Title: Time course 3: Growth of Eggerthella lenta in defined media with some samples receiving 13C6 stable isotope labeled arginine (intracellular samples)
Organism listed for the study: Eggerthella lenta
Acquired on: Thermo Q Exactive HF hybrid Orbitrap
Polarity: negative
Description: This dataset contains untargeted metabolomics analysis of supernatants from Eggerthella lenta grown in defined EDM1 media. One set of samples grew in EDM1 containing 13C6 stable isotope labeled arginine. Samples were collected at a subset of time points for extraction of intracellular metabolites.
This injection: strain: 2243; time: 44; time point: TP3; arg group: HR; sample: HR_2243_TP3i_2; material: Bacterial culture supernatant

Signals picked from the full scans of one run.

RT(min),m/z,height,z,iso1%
10.04,179.8922,3.3e4,-,-
10.04,171.9107,1.9e4,-,-
10.04,215.8769,1.8e4,-,-
10.04,116.9527,1.6e4,-,-
10.05,117.0433,1.7e4,-,-
10.06,248.9221,8.2e4,-,-
10.06,292.9238,6.7e4,-,-
10.06,444.8206,1.6e4,-,-
10.07,311.0017,1.9e5,1,9
10.07,118.0510,1.6e5,-,-
10.07,314.9058,7.9e4,-,-
10.07,412.8842,3.9e4,-,-
10.10,61.9795,2.8e4,-,-
10.10,115.8974,2.1e4,-,-
10.10,116.9054,1.8e4,-,-
10.13,91.0001,1.6e4,-,-
10.14,176.9361,8.8e4,-,-
10.14,294.8716,2.9e4,-,-
10.14,346.8433,2.1e4,-,-
10.14,312.9975,1.7e4,-,-
10.15,96.9879,3.3e4,-,-
10.15,210.9502,1.8e4,-,-
10.16,78.9591,2.1e5,-,-
10.16,111.0201,1.3e5,-,-
10.16,216.9286,1.2e5,-,-
10.16,99.9259,8.9e4,-,-
10.16,160.9762,2.3e4,-,-
10.16,159.9793,2.1e4,-,-
10.16,262.9217,1.7e4,-,-
10.16,195.9060,1.6e4,-,-
10.17,116.9210,1.3e5,-,-
10.19,160.9356,3.5e4,-,-
10.19,598.6747,2.4e4,-,-
10.20,118.0510,1.8e5,-,-
10.20,130.0510,1.8e5,-,-
10.20,111.0201,1.6e5,-,-
10.20,213.8800,4.7e4,-,-
10.20,96.9868,3.4e4,-,-
10.20,61.9970,3.0e4,-,-
10.21,194.9060,9.2e4,-,-
10.21,113.9263,6.6e4,-,-
10.21,181.9474,5.7e4,-,-
10.21,96.9733,1.5e4,-,-
10.24,146.9387,1.6e5,-,-
10.24,158.9787,1.5e5,-,-
10.24,117.9287,1.2e5,-,-
10.24,336.8879,3.6e4,-,-
10.24,115.9447,1.8e4,-,-
10.25,434.8662,1.9e4,-,-
10.25,266.8825,1.6e4,-,-
10.25,154.9284,1.6e4,-,-
10.32,111.0201,1.3e5,-,-
10.32,284.9162,3.1e4,-,-
10.32,96.9526,2.9e4,-,-
10.32,116.9059,1.7e4,-,-
10.32,115.8987,1.6e4,-,-
10.33,201.9062,1.7e4,-,-
10.36,96.9879,2.1e4,-,-
10.38,78.9591,1.5e5,-,-
10.40,130.0510,1.5e5,-,-
10.40,111.0201,1.4e5,-,-
10.42,398.8583,1.6e4,-,-
10.46,346.8868,1.8e4,-,-
10.46,91.0002,1.7e4,-,-
10.46,116.9305,1.7e4,-,-
10.46,115.9230,1.5e4,-,-
10.48,118.0511,1.6e5,-,-
10.48,129.9758,4.1e4,-,-
10.49,226.9278,7.8e4,-,-
10.49,90.9881,5.2e4,-,-
10.54,98.0248,7.4e4,-,-
10.54,116.9210,6.7e4,-,-
10.54,91.0202,4.6e4,-,-
10.55,304.9145,4.4e4,-,-
10.55,146.9614,4.1e4,-,-
10.55,248.9097,3.8e4,-,-
10.55,278.8991,3.4e4,-,-
10.55,208.9171,2.5e4,-,-
10.55,310.8800,2.1e4,-,-
10.55,326.8527,2.1e4,-,-
10.57,100.9337,2.2e5,-,-
10.57,176.9604,2.0e4,-,-
10.57,174.9985,1.9e4,-,-
10.59,129.0558,1.1e5,-,-
10.59,372.9020,1.8e4,-,-
10.61,173.9263,2.0e5,1,2
10.61,118.0511,1.6e5,-,-
10.61,111.0201,1.4e5,-,-
10.61,130.0510,1.4e5,-,-
10.61,294.9152,2.1e4,-,-
10.61,164.9273,1.6e4,-,-
10.61,310.9314,1.5e4,-,-
10.62,320.8866,4.0e4,-,-
10.62,178.9491,3.4e4,-,-
10.62,394.8402,1.7e4,-,-
10.70,129.9758,5.3e4,-,-
10.70,242.9437,5.1e4,-,-
10.71,130.0510,1.6e5,-,-
10.71,191.9465,2.9e4,-,-
10.71,163.8975,2.7e4,-,-
10.71,129.9364,2.1e4,-,-
10.71,316.8974,2.0e4,-,-
10.72,118.0512,1.6e5,-,-
10.76,91.0193,4.8e4,-,-
10.76,96.9872,2.0e4,-,-
10.80,61.9793,2.0e4,-,-
10.83,96.9714,1.7e4,-,-
10.83,91.0005,1.6e4,-,-
10.86,89.0246,1.7e5,-,-
10.87,96.9880,1.5e4,-,-
10.88,118.0510,1.6e5,-,-
10.88,130.0511,1.3e5,-,-
10.88,132.8679,1.3e5,-,-
10.88,202.9292,3.7e4,-,-
10.88,96.9529,1.7e4,-,-
10.90,100.9337,1.1e5,-,-
10.90,96.9602,6.7e4,-,-
10.90,119.0350,3.0e4,-,-
10.91,129.0558,9.4e4,-,-
10.95,174.9264,2.5e4,-,-
10.99,285.9088,2.7e4,-,-
10.99,146.9614,2.1e4,-,-
11.04,102.0198,1.0e5,1,4
11.12,111.0201,1.6e5,-,-
11.13,118.0510,1.6e5,-,-
11.13,129.0558,1.2e5,1,9
11.13,98.0249,8.4e4,1,5
11.13,91.0192,4.6e4,-,-
11.15,130.0510,1.5e5,-,-
11.15,96.9603,6.8e4,-,-
11.15,119.0350,3.4e4,-,-
11.15,91.0001,2.0e4,-,-
11.15,146.9616,1.8e4,-,-
11.16,90.9879,4.9e4,-,-
11.16,96.9522,1.8e4,-,-
11.25,129.9758,6.6e4,-,-
11.29,96.9523,1.5e4,-,-
11.31,146.9688,1.5e4,-,-
11.36,111.0201,1.5e5,-,-
11.36,91.0195,4.7e4,-,-
11.39,90.9885,3.7e4,-,-
11.42,87.0089,5.1e4,-,-
11.42,61.9977,2.0e4,-,-
11.47,129.0558,1.1e5,-,-
11.48,130.0510,1.5e5,-,-
11.48,118.0510,1.4e5,-,-
11.48,102.0198,1.0e5,-,-
11.48,129.9758,6.7e4,-,-
11.48,121.0295,5.1e4,1,9
11.48,61.9792,2.7e4,-,-
11.48,96.9522,1.6e4,-,-
11.53,96.9868,1.6e4,-,-
11.58,118.0510,1.4e5,-,-
11.58,98.0248,7.8e4,-,-
11.63,144.0455,2.0e4,-,-
11.69,150.9829,1.6e4,-,-
11.71,129.9758,7.0e4,-,-
11.71,152.9786,4.0e4,-,-
11.73,129.0558,1.2e5,-,-
11.76,91.0189,4.6e4,-,-
11.76,61.9968,2.4e4,-,-
11.78,111.0201,1.5e5,-,-
11.84,91.0200,4.9e4,-,-
11.84,61.9974,2.6e4,-,-
11.84,91.0003,1.7e4,-,-
11.88,118.0510,1.3e5,-,-
11.88,129.0562,1.2e5,-,-
11.94,130.0510,1.4e5,-,-
